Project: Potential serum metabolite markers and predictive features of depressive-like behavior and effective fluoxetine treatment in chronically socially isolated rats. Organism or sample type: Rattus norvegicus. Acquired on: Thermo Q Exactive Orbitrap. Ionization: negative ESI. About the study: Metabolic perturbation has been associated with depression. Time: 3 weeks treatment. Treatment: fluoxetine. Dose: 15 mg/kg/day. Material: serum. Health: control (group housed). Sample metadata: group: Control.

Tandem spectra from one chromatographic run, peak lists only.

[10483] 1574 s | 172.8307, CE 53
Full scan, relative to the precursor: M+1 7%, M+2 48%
intense (> 50 %): 71.0098 97.8739 154.9488 172.8312

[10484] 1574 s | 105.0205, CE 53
intense (> 50 %): 51.0410 62.9150 78.0685 79.9741

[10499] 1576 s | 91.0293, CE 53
intense (> 50 %): 55.9835 81.3559 91.0291

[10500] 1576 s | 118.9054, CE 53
intense (> 50 %): 59.0615 67.2285 80.2875

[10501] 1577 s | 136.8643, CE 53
intense (> 50 %): 93.0353 136.8641
moderate (15–50 %): 92.0175 104.8981

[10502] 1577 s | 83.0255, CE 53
intense (> 50 %): 83.0256
moderate (15–50 %): 57.6725 62.1214 64.6813

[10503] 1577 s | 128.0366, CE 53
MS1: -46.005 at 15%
intense (> 50 %): 50.2866 50.3841 77.0719 83.2860

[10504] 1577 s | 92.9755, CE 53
intense (> 50 %): 57.6502

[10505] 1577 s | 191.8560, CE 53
intense (> 50 %): 55.0543 125.9743 181.8214 183.1485

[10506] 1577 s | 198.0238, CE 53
intense (> 50 %): 58.2693 63.9628 68.2685 84.4759 98.5932 122.2225 141.4424 149.3023 154.5966

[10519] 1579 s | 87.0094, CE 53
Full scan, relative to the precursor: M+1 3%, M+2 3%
intense (> 50 %): 87.0095
moderate (15–50 %): 51.1117 53.9682 59.4789 77.3961 77.5330

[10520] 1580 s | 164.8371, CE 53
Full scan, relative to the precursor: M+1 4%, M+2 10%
intense (> 50 %): 164.8374
moderate (15–50 %): 57.0738 96.9667 107.0867 148.8530

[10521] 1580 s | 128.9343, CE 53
intense (> 50 %): 54.9446 62.6170 65.7004 71.2334 75.8197 84.9436 128.9351

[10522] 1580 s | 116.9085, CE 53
intense (> 50 %): 73.0297 99.9270
moderate (15–50 %): 71.0506 96.8733

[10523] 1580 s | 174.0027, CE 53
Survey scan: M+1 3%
intense (> 50 %): 61.9883
faint (≤ 15 %): 52.9226 54.1136 58.4981 58.9476 64.2114 81.3294

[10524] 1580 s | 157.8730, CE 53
intense (> 50 %): 57.9755
moderate (15–50 %): 50.3526 50.5214 52.5645 76.5275 77.5417 130.5551 146.9956 149.7234 157.8732

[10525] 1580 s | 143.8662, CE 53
intense (> 50 %): 63.1616 63.6159 68.8861 70.2375 79.2236 89.8380 89.8453 117.9943 128.4621 131.3028

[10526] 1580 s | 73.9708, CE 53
intense (> 50 %): 63.3538 68.4161 71.1578

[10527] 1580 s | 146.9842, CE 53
intense (> 50 %): 61.9883
faint (≤ 15 %): 86.5981 107.2401

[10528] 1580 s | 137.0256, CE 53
intense (> 50 %): 93.0355
moderate (15–50 %): 52.7673 53.8640 56.4278 64.1231 65.9957 75.2728

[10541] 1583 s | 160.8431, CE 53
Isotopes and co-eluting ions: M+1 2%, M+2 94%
intense (> 50 %): 160.8432
faint (≤ 15 %): 51.4853 64.6213 74.2349 87.9783

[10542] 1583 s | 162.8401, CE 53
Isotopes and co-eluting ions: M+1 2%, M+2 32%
intense (> 50 %): 162.8404
faint (≤ 15 %): 50.3390 51.3520 57.6590 71.4208 71.5079 78.3285 79.6185

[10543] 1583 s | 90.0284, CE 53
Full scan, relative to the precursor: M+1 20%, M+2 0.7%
intense (> 50 %): 90.0285
faint (≤ 15 %): 52.9291 57.6657 58.6960 73.7230

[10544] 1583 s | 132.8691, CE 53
intense (> 50 %): 132.8692
faint (≤ 15 %): 66.9690 70.0529 78.1048 97.9512

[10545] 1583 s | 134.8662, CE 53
intense (> 50 %): 134.8665
faint (≤ 15 %): 51.7186 62.8106 70.8355 82.8702 88.1029 112.2492 113.4933

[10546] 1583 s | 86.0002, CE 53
intense (> 50 %): 86.0003
moderate (15–50 %): 54.5921 55.4485 58.7465 68.8596 82.5386

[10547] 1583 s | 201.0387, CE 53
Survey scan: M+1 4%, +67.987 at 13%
intense (> 50 %): 89.0252
moderate (15–50 %): 51.0797 84.0022 89.0030 94.9079

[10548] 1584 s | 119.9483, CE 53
intense (> 50 %): 61.9883
faint (≤ 15 %): 64.4507 66.1879 73.8831 87.9377 92.5601

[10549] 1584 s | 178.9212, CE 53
intense (> 50 %): 57.9755 86.0293 92.1115 138.0873 143.0467

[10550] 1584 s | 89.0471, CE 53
intense (> 50 %): 71.0140 87.0095

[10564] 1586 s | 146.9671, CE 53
intense (> 50 %): 61.9883
faint (≤ 15 %): 89.0252 102.9497

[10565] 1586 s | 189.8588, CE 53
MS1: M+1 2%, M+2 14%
intense (> 50 %): 61.9884 143.8663 161.8771
faint (≤ 15 %): 59.4522 69.1872 70.4037 77.4028 94.3969 100.2062 138.6447 162.4708 176.6175

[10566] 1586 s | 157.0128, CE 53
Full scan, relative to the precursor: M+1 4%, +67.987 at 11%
intense (> 50 %): 89.0249
moderate (15–50 %): 62.1042 62.4099 68.6703 70.4929 98.7408 104.6776 114.6890 124.2486

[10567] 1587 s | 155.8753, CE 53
intense (> 50 %): 57.9754
moderate (15–50 %): 89.9731
faint (≤ 15 %): 53.5834 58.7446 67.9471

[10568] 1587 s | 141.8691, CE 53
intense (> 50 %): 56.7688 59.0052 77.7232 93.4527 94.4357 139.6051

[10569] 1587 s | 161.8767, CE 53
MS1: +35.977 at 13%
intense (> 50 %): 89.5704 126.8925 135.6430 143.8659 161.8767
moderate (15–50 %): 51.3925 54.7282 75.6639

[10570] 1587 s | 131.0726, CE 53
intense (> 50 %): 55.8920 91.9734 103.0062 116.8578

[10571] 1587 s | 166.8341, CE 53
intense (> 50 %): 57.7576 70.8387 82.9609 113.6945 147.9158

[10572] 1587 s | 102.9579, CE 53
intense (> 50 %): 59.0136
moderate (15–50 %): 66.7983

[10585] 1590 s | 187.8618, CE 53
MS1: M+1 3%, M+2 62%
intense (> 50 %): 61.9883 141.8693
moderate (15–50 %): 159.8801
faint (≤ 15 %): 71.1998

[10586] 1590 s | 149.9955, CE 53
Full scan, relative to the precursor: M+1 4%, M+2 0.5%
intense (> 50 %): 50.7123 62.7103 106.0055 119.6554 121.6488 149.9951

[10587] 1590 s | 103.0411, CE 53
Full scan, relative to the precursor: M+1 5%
intense (> 50 %): 57.0343 59.0137 73.0295 103.0413

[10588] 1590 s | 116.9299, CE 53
intense (> 50 %): 99.9269 116.9297
moderate (15–50 %): 51.9550 73.0297

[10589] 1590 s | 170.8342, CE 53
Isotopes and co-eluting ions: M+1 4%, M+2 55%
intense (> 50 %): 57.6466 71.9883 124.4160 170.8336

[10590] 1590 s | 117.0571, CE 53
intense (> 50 %): 99.9269
moderate (15–50 %): 71.0503 73.0299

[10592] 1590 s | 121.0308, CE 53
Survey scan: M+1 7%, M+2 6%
intense (> 50 %): 121.0308
moderate (15–50 %): 51.2092 54.5999 62.3091 85.5965 107.6062

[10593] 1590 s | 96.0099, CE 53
intense (> 50 %): 68.0143 91.9756
moderate (15–50 %): 50.0033 54.0424

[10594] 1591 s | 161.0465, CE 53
intense (> 50 %): 55.1409 67.4746 68.3848 81.1413 112.6554 115.7507 135.2187 150.4114

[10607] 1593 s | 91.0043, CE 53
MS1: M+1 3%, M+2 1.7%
intense (> 50 %): 55.9421 66.0586 74.0773

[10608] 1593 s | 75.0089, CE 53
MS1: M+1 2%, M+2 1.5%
intense (> 50 %): 75.0091
faint (≤ 15 %): 51.2020 51.2729 54.4192 66.6362

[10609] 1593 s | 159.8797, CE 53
intense (> 50 %): 91.8274 98.8248 107.2482 141.8691
moderate (15–50 %): 52.3850 70.6801

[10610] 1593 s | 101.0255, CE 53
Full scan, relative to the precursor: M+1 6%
intense (> 50 %): 53.5294 65.3421 68.9491 78.7463 79.9590 88.5359

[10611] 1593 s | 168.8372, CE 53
intense (> 50 %): 53.5525 57.3134 69.4746 99.2532

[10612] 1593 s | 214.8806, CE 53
intense (> 50 %): 122.8956
moderate (15–50 %): 61.9882 80.0527 169.1750

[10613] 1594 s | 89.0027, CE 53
intense (> 50 %): 71.0140 87.0094

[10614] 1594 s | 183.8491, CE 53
intense (> 50 %): 57.9755
moderate (15–50 %): 53.0736 60.7424 72.1545 107.2282 152.6502

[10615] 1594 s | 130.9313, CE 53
intense (> 50 %): 51.9086 55.1524 56.9265 65.7722 85.0667 88.5131

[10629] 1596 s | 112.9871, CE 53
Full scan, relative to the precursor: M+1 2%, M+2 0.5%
intense (> 50 %): 68.9958
faint (≤ 15 %): 52.2214 59.5390 61.1608 89.4967 95.6766

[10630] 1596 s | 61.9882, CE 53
intense (> 50 %): 61.9883

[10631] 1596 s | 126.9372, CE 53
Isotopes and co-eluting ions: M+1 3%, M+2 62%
intense (> 50 %): 82.9465
moderate (15–50 %): 58.4905 59.8465 77.5903 91.9694 101.1016

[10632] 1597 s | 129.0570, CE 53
intense (> 50 %): 84.9437
moderate (15–50 %): 66.5251 129.0563

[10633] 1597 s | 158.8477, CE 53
intense (> 50 %): 112.3047 158.8485
moderate (15–50 %): 50.2655 56.6335 63.2167 65.7867 68.2525 84.5343 84.8630 91.1823 97.4119 98.3049 114.9395 144.8965

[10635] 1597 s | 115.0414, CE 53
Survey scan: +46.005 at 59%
intense (> 50 %): 57.6146 65.0695 76.2767 87.9626 92.6702

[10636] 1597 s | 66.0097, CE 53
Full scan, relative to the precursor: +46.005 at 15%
intense (> 50 %): 66.0097
faint (≤ 15 %): 59.1166 60.3909

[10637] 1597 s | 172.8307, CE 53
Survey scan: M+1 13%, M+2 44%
intense (> 50 %): 58.7285 60.6518 64.2226 65.8740 69.1920 114.4330 139.1541 154.9494 156.7013

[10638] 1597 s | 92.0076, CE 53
intense (> 50 %): 54.3611 54.4748 65.1812 71.2006

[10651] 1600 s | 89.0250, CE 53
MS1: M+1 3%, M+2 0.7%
intense (> 50 %): 89.0250
faint (≤ 15 %): 71.0139 87.0091

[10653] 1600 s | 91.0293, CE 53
intense (> 50 %): 78.7587 91.0294
moderate (15–50 %): 67.1790 85.9961

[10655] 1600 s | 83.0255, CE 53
intense (> 50 %): 83.0256
moderate (15–50 %): 50.4279 57.5055 64.0813 74.0091

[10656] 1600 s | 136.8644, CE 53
intense (> 50 %): 93.0356 136.8641
moderate (15–50 %): 127.1187

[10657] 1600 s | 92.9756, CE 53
intense (> 50 %): 58.9192 65.0143 88.0235

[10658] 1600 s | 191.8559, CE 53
intense (> 50 %): 54.2494 56.1242 68.5747 73.6543 102.6444 127.3173 139.7600 162.5776

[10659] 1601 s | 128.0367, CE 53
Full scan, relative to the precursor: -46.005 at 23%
intense (> 50 %): 56.9436 57.4005 61.5237 64.0725 69.1706 78.1730 91.7438 101.5332

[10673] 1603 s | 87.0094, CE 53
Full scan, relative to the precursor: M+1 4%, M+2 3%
intense (> 50 %): 87.0094
moderate (15–50 %): 61.0308 66.9253 72.9157

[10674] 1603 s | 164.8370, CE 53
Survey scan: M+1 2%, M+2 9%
intense (> 50 %): 164.8373
faint (≤ 15 %): 50.2839 54.2825 58.5754 59.2991 63.3018 69.4425 71.5756 77.9822 83.3537 99.3839 106.6460 118.7026

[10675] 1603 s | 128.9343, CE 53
intense (> 50 %): 51.2197 53.3903 57.0653 73.1663 84.9438

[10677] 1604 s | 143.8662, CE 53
intense (> 50 %): 51.1519 59.8363 60.5566 69.3325 72.2133 74.2580 83.3970 90.5986 102.0242 104.7260 108.9666 120.7588

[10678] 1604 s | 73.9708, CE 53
intense (> 50 %): 52.7414 60.9881 66.0170 66.6832 69.2869

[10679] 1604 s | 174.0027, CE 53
intense (> 50 %): 61.9883
moderate (15–50 %): 67.3599 83.2775 128.6413 169.5469
faint (≤ 15 %): 51.9708 70.3208 71.6785

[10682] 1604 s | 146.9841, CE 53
intense (> 50 %): 61.9883
faint (≤ 15 %): 54.9124 60.9780 64.0520 89.0250 126.9844

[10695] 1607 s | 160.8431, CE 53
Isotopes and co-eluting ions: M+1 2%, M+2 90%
intense (> 50 %): 160.8432
faint (≤ 15 %): 51.9894 53.3394 58.4932 61.2897 87.2711 99.7072 117.8262 148.1631

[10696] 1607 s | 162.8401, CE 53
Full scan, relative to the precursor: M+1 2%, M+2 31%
intense (> 50 %): 162.8404
faint (≤ 15 %): 53.1780 70.7015 82.5035 91.9732 129.6136

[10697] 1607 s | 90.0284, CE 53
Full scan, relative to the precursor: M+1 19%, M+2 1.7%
intense (> 50 %): 90.0285
faint (≤ 15 %): 50.2440 59.7197 67.4418 73.9729

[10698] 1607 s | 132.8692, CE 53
intense (> 50 %): 132.8695
faint (≤ 15 %): 54.5808 62.3453 99.9830 114.0969

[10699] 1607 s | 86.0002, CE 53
intense (> 50 %): 86.0002
moderate (15–50 %): 54.1226 68.7066 78.7915 79.9244 80.4155

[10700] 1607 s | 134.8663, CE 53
intense (> 50 %): 134.8670
faint (≤ 15 %): 56.7831 82.6715 87.4686 107.2608 114.0936

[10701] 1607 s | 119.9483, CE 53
intense (> 50 %): 61.9882
faint (≤ 15 %): 50.9791 70.3604

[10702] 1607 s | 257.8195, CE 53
intense (> 50 %): 52.9287 55.5875 76.0123 79.5420 102.7700 115.2570 221.8426

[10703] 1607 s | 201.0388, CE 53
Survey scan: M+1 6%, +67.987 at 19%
intense (> 50 %): 89.0254
moderate (15–50 %): 52.8758 55.5495 81.2555 85.9675 107.6050 121.8529

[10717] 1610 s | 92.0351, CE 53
intense (> 50 %): 92.0353
faint (≤ 15 %): 54.6596 75.5224

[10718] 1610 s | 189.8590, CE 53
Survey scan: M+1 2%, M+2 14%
intense (> 50 %): 61.9882 143.8665 161.8771
faint (≤ 15 %): 107.8521 132.1535
